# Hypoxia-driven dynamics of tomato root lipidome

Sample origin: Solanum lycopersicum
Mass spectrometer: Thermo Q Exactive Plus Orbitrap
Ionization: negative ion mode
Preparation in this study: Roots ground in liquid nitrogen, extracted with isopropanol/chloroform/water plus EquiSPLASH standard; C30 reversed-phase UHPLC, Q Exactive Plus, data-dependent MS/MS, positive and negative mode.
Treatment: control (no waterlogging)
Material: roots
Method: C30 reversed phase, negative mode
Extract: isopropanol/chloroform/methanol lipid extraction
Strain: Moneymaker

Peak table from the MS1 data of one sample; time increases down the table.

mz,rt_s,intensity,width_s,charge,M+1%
113.988,862,5.5e5,26,-,-
101.932,862,4.3e5,19,1,7
114.933,862,4.2e5,25,-,-
117.918,862,4.2e5,29,-,-
200.858,862,3.6e5,10,-,-
134.893,862,3.2e5,24,-,-
145.930,862,2.8e5,16,-,-
130.928,862,2.4e5,28,-,-
112.980,862,1.9e5,19,-,-
131.914,862,1.6e5,22,-,-
643.179,862,1.6e5,8,1,54
226.978,862,1.5e5,10,-,-
259.901,862,1.3e5,10,-,-
199.850,862,1.2e5,10,-,-
158.968,862,1.1e5,22,-,-
102.931,862,1.0e5,22,-,-
861.550,862,9.9e4,18,1,57
115.915,862,9.8e4,20,-,-
303.899,862,8.9e4,10,-,-
136.890,862,8.7e4,31,-,-
597.189,862,8.7e4,10,1,41
341.857,862,8.3e4,17,-,-
128.927,862,8.2e4,20,-,-
115.914,862,8.2e4,11,-,-
213.910,862,8.2e4,14,-,-
118.931,862,8.0e4,19,-,-
201.859,862,7.1e4,10,-,-
112.990,862,7.0e4,23,-,-
256.906,862,6.5e4,11,-,-
807.531,864,1.6e5,13,1,51
112.945,864,1.5e5,13,-,-
712.484,864,1.1e5,8,1,47
158.909,864,9.0e4,14,-,-
742.539,864,8.9e4,13,1,53
101.923,864,8.9e4,16,-,-
115.878,864,8.7e4,13,-,-
157.900,864,7.8e4,20,-,-
148.938,864,7.7e4,24,-,-
336.856,864,7.6e4,10,-,-
158.980,864,6.9e4,21,-,-
119.923,864,6.4e4,14,-,-
193.931,864,6.3e4,32,-,-
112.998,866,7.1e4,17,-,-
796.598,867,9.7e4,14,-,-
598.505,869,1.3e5,13,1,43
723.509,870,1.8e5,17,-,-
113.024,870,1.3e5,12,-,-
781.573,874,1.0e5,14,1,75
221.878,875,7.9e4,25,-,-
814.434,876,2.7e5,14,1,60
854.593,876,1.8e5,13,1,50
216.879,876,1.3e5,27,-,-
224.880,876,1.0e5,25,-,-
218.877,876,8.2e4,27,-,-
863.438,876,1.7e5,17,1,61
178.628,876,7.7e4,14,-,-
713.875,877,9.4e4,3,-,-
715.127,878,1.2e5,6,-,-
862.440,878,1.1e5,17,-,-
747.519,879,6.2e5,10,1,44
313.079,879,1.2e5,9,1,21
165.040,880,2.0e5,8,-,-
239.059,880,1.3e5,8,-,-
773.534,882,3.1e5,13,1,46
778.561,883,8.5e4,9,1,55
965.506,888,8.0e4,11,1,81
861.550,889,5.2e5,10,1,47
800.545,890,5.9e5,14,1,52
145.922,891,3.2e5,3,-,-
781.547,891,8.2e4,11,1,46
112.980,891,1.2e5,14,-,-
121.028,893,2.0e5,7,-,-
145.922,894,4.4e5,5,-,-
854.592,894,7.2e4,12,-,-
811.558,896,1.6e5,10,1,52
566.479,896,9.6e4,11,1,52
127.039,896,8.9e4,47,-,-
113.925,897,4.8e5,33,-,-
849.550,897,3.2e5,10,1,49
987.627,897,2.5e5,10,1,48
804.576,899,1.0e5,11,1,51
146.922,900,3.5e5,96,-,-
341.857,902,1.1e5,27,-,-
112.998,902,6.2e4,15,-,-
708.546,903,2.2e5,9,-,-
127.039,903,8.5e4,9,-,-
112.980,904,1.9e5,20,-,-
786.530,906,4.9e5,13,1,53
837.574,906,2.3e5,10,1,60
342.855,906,1.5e5,23,-,-
158.910,906,1.1e5,29,-,-
614.537,906,8.2e4,12,1,38
812.546,906,7.0e4,12,1,55
685.482,909,5.6e5,27,1,38
134.893,909,4.6e5,26,-,-
112.980,909,2.0e5,28,-,-
158.968,909,1.3e5,21,-,-
115.915,909,1.3e5,20,-,-
158.981,909,1.2e5,24,-,-
115.923,909,8.9e4,25,-,-
206.972,909,8.1e4,26,-,-
799.558,909,7.2e4,10,-,-
180.973,909,7.1e4,30,-,-
697.482,909,6.6e4,27,1,46
821.547,909,6.3e4,8,-,-
200.858,911,6.4e5,14,-,-
130.928,911,3.0e5,33,-,-
226.978,911,2.6e5,13,-,-
113.023,911,2.4e5,11,-,-
112.981,911,2.0e5,11,-,-
201.858,911,1.5e5,14,-,-
158.968,911,1.4e5,28,-,-
115.916,911,1.4e5,15,-,-
115.960,911,1.3e5,13,-,-
437.206,911,1.2e5,17,1,29
336.856,911,1.2e5,17,-,-
210.916,911,1.0e5,14,-,-
551.199,911,8.8e4,11,-,-
115.878,911,8.2e4,23,-,-
695.466,911,8.2e4,26,1,39
158.908,911,7.7e4,18,-,-
116.968,911,7.4e4,14,-,-
330.857,911,7.4e4,16,-,-
242.906,911,7.0e4,14,-,-
417.876,911,6.2e4,13,-,-
669.450,911,6.1e4,30,1,43
630.129,911,6.0e4,13,-,-
133.922,912,6.4e5,22,-,-
114.933,912,5.1e5,45,-,-
100.925,912,4.1e5,36,-,-
259.901,912,2.8e5,14,-,-
199.850,912,1.9e5,13,-,-
303.899,912,1.6e5,14,-,-
256.906,912,1.2e5,14,-,-
112.944,912,1.2e5,18,-,-
159.039,912,1.2e5,43,-,-
260.899,912,9.1e4,11,-,-
333.856,912,9.1e4,13,-,-
334.855,912,7.8e4,16,-,-
274.896,912,7.7e4,13,-,-
731.488,912,7.5e4,25,1,53
116.931,912,7.4e4,26,-,-
407.169,912,6.8e4,24,-,-
335.856,912,6.8e4,14,-,-
111.007,912,5.9e4,43,-,-
643.179,914,3.1e5,22,1,50
629.127,914,7.3e4,14,-,-
113.023,915,2.1e5,11,-,-
612.521,917,8.2e4,11,1,42
812.581,917,8.2e4,14,1,56
519.405,917,7.5e4,11,-,-
726.499,917,7.4e4,14,1,61
146.922,919,3.0e5,19,-,-
773.534,919,1.4e5,16,-,-
112.998,919,6.8e4,32,-,-
876.455,919,5.9e4,16,-,-
828.449,922,8.9e4,11,1,55
778.561,923,2.0e5,14,1,44
877.454,923,1.0e5,16,1,64
774.537,923,6.6e4,14,-,-
567.382,925,2.8e5,11,1,40
951.513,925,1.5e5,10,1,71
127.039,925,9.2e4,32,-,-
702.509,927,5.1e5,13,1,44
736.492,927,1.0e5,11,1,58
954.660,928,5.4e5,10,1,62
761.534,928,2.6e5,13,1,57
113.023,928,2.4e5,13,-,-
766.540,928,1.5e5,10,1,52
133.922,930,5.8e5,21,-,-
582.511,930,1.0e5,11,1,49
115.960,930,1.0e5,8,-,-
115.915,930,1.0e5,11,-,-
937.611,930,8.8e4,11,1,52
411.385,933,5.8e5,11,1,28
112.946,933,2.0e5,42,-,-
913.535,933,1.4e5,10,1,60
523.356,935,1.2e5,11,1,42
867.545,935,9.5e4,10,1,68
113.024,936,1.5e5,10,-,-
842.592,938,3.8e5,11,1,57
601.344,941,4.3e5,13,1,43
146.922,941,3.1e5,18,-,-
113.023,941,2.6e5,26,-,-
112.980,941,2.1e5,50,-,-
787.551,941,1.6e5,14,1,75
863.566,941,1.0e5,13,1,44
715.337,941,9.3e4,11,-,-
597.189,943,2.0e5,64,-,-
173.925,943,1.1e5,194,-,-
856.607,943,6.2e4,11,-,-
118.923,944,6.6e5,23,-,-
963.626,944,4.0e5,13,1,65
180.973,944,8.9e4,67,-,-
825.574,946,3.2e5,13,1,45
587.468,946,3.1e5,16,1,46
437.206,946,1.4e5,48,-,-
115.879,946,1.2e5,19,-,-
116.924,946,7.6e4,27,-,-
147.920,949,2.1e5,161,-,-
146.938,949,7.5e4,34,-,-
800.545,949,7.4e4,11,-,-
100.925,951,4.7e5,27,-,-
130.928,951,3.3e5,31,-,-
332.827,951,7.0e4,29,-,-
135.894,951,6.5e4,26,-,-
115.915,952,1.5e5,42,-,-
158.981,952,1.1e5,61,-,-
127.039,952,9.0e4,51,-,-
593.352,954,4.7e5,11,1,44
158.968,954,1.3e5,50,-,-
551.199,954,1.1e5,57,-,-
116.923,954,7.3e4,42,-,-
989.642,957,1.6e5,11,1,66
812.545,959,4.8e5,13,1,50
115.960,959,1.5e5,22,-,-
160.990,959,1.2e5,29,-,-
157.900,959,1.2e5,30,-,-
304.899,959,7.4e4,27,-,-
144.979,959,7.2e4,34,-,-
114.933,960,6.4e5,26,-,-
749.534,960,4.4e5,11,1,45
226.978,960,4.2e5,32,-,-
128.927,960,2.4e5,30,-,-
146.927,960,1.6e5,30,-,-
690.509,960,1.5e5,13,1,46
198.864,960,1.3e5,24,-,-
160.934,960,1.2e5,32,-,-
274.896,960,1.1e5,26,-,-
629.127,960,1.0e5,30,1,55
158.892,960,7.1e4,24,-,-
343.853,960,7.1e4,32,-,-
134.921,962,2.2e5,35,-,-
334.855,962,1.8e5,26,-,-
115.924,962,1.6e5,32,-,-
145.926,962,1.5e5,34,-,-
115.880,962,1.5e5,29,-,-
158.981,962,1.4e5,35,-,-
119.923,962,1.2e5,30,-,-
330.857,962,1.1e5,19,-,-
116.924,962,1.1e5,24,-,-
335.856,962,9.6e4,27,-,-
116.887,962,8.2e4,22,-,-
828.576,962,8.0e4,10,1,52
332.855,962,7.9e4,22,-,-
338.858,962,7.6e4,29,-,-
202.857,962,7.0e4,21,-,-
228.854,962,6.0e4,13,-,-
673.479,962,6.0e4,30,1,43
259.901,964,4.5e5,26,1,9
160.917,964,2.9e5,29,-,-
303.899,964,2.9e5,27,-,-
113.023,964,2.7e5,6,-,-
213.910,964,2.6e5,29,1,13
201.858,964,2.6e5,26,-,-
256.906,964,2.1e5,27,-,-
417.876,964,1.3e5,26,1,43
144.928,964,8.4e4,14,-,-
214.909,964,8.2e4,30,-,-
244.849,964,7.8e4,11,-,-
146.930,964,6.8e4,30,-,-
142.928,965,6.3e5,34,-,-
199.850,965,4.2e5,27,-,-
136.890,965,1.8e5,29,-,-
242.906,965,8.4e4,26,-,-
144.916,965,8.2e4,37,-,-
770.571,965,7.8e4,13,1,58
583.137,965,7.3e4,42,3,53
144.928,965,6.2e4,45,-,-
210.916,967,1.6e5,27,-,-
115.916,967,1.3e5,30,-,-
115.923,967,1.3e5,32,-,-
333.856,967,1.3e5,27,-,-
260.899,967,1.2e5,27,-,-
115.878,967,1.2e5,13,-,-
116.931,967,7.6e4,34,-,-
190.921,967,7.5e4,37,-,-
117.924,968,1.8e5,48,-,-
336.856,968,1.8e5,27,-,-
158.909,968,1.1e5,24,-,-
206.972,968,9.5e4,48,-,-
116.886,968,7.6e4,14,-,-
144.866,968,7.5e4,30,-,-
144.978,968,6.1e4,18,-,-
792.577,970,4.6e5,10,1,53
112.945,970,1.8e5,13,-,-
598.192,970,9.0e4,60,-,-
754.540,972,2.5e5,11,1,43
228.994,972,8.8e4,88,-,-
951.626,975,9.9e4,13,1,51
775.551,975,6.0e4,16,1,59
165.040,976,1.3e5,9,-,-
223.028,976,8.7e4,8,-,-
146.922,978,3.3e5,52,-,-
239.060,978,1.8e5,9,-,-
815.564,978,8.9e4,11,-,-
870.624,978,8.8e4,17,-,-
313.079,978,6.5e4,13,-,-
856.608,980,3.4e5,12,1,50
821.498,981,2.3e5,12,1,54
581.527,981,1.9e5,11,1,39
112.998,981,6.8e4,20,-,-
649.514,981,6.6e4,12,1,44
584.526,981,6.1e4,12,1,50
989.643,982,4.1e5,11,1,61
112.980,982,2.1e5,35,-,-
695.504,982,1.0e5,8,1,43
158.967,984,9.5e4,16,-,-
113.925,986,6.2e5,6,-,-
165.018,986,6.0e4,14,-,-
113.988,987,6.6e5,200,-,-
825.574,987,6.6e4,9,-,-
133.922,989,5.8e5,19,-,-
623.505,990,2.8e5,10,1,49
112.946,990,2.0e5,27,-,-
977.643,992,1.0e5,13,1,64
343.853,992,8.0e4,26,-,-
839.589,993,8.7e4,10,1,51
307.904,993,8.0e4,22,-,-
705.512,993,7.6e4,10,1,48
248.960,993,7.6e4,35,-,-
100.925,995,4.8e5,23,-,-
341.857,995,2.7e5,19,-,-
122.023,995,1.4e5,220,-,-
228.854,995,1.2e5,18,-,-
340.860,995,9.7e4,24,-,-
132.899,995,8.5e4,16,-,-
280.898,995,6.0e4,22,-,-
342.855,997,3.0e5,22,-,-
260.899,997,2.2e5,16,-,-
198.864,997,2.0e5,16,-,-
135.894,997,1.6e5,14,-,-
158.969,997,1.3e5,13,-,-
115.880,997,1.2e5,11,-,-
261.914,997,1.1e5,24,-,-
159.041,997,1.0e5,17,-,-
115.961,997,9.7e4,22,-,-
116.969,997,6.3e4,45,-,-
183.897,997,6.3e4,21,-,-
201.858,998,4.3e5,18,-,-
256.906,998,3.4e5,18,-,-
779.605,998,7.0e4,22,1,61
145.930,1000,5.3e5,274,-,-
128.927,1000,2.5e5,22,-,-
274.896,1000,2.1e5,18,-,-
844.608,1000,2.0e5,13,1,45
332.827,1000,1.3e5,22,-,-
113.024,1000,1.2e5,16,-,-
146.938,1000,1.1e5,276,-,-
202.857,1000,1.0e5,16,-,-
260.916,1000,6.5e4,19,-,-
158.981,1001,1.5e5,29,-,-
242.906,1001,1.2e5,19,-,-
338.858,1001,9.4e4,21,-,-
226.978,1003,4.7e5,18,-,-
130.928,1003,3.5e5,11,-,-
157.900,1003,1.7e5,163,-,-
115.915,1003,1.5e5,25,-,-
158.968,1003,1.4e5,25,-,-
475.379,1003,6.8e4,13,-,-
805.621,1003,6.3e4,24,-,-
700.500,1003,6.2e4,14,-,-
749.534,1005,3.5e5,10,1,49
159.039,1005,1.3e5,63,-,-
116.924,1005,1.0e5,21,-,-
814.606,1005,9.7e4,13,1,67
148.938,1005,9.5e4,371,-,-
115.916,1006,1.4e5,27,-,-
699.498,1006,8.4e4,46,-,-
112.981,1009,2.0e5,26,-,-
738.508,1011,3.0e5,9,1,43
768.555,1016,5.4e5,11,1,53
930.660,1016,4.8e5,11,1,59
643.179,1016,3.6e5,21,1,51
113.024,1016,1.6e5,16,-,-
712.492,1016,1.2e5,11,1,50
521.340,1016,1.1e5,16,1,39
112.998,1016,7.2e4,27,-,-
130.928,1021,3.3e5,13,-,-
112.980,1021,2.0e5,30,-,-
806.592,1021,7.0e4,10,1,48
228.854,1022,8.1e4,19,-,-
100.925,1024,5.2e5,24,-,-
158.910,1024,1.2e5,19,-,-
160.934,1025,1.3e5,40,-,-
158.981,1025,1.2e5,37,-,-
127.039,1025,1.1e5,48,-,-
629.127,1025,8.9e4,65,-,-
144.916,1025,8.6e4,26,-,-
206.883,1025,7.4e4,83,-,-
844.608,1027,2.7e5,14,1,58
115.961,1027,1.4e5,21,-,-
583.137,1027,1.1e5,33,-,-
827.563,1027,9.4e4,11,1,42
158.968,1029,1.3e5,33,-,-
589.484,1029,1.0e5,13,1,36
158.892,1029,8.4e4,40,-,-
953.528,1029,7.1e4,10,1,80
115.916,1030,1.3e5,14,-,-
158.982,1030,1.2e5,10,-,-
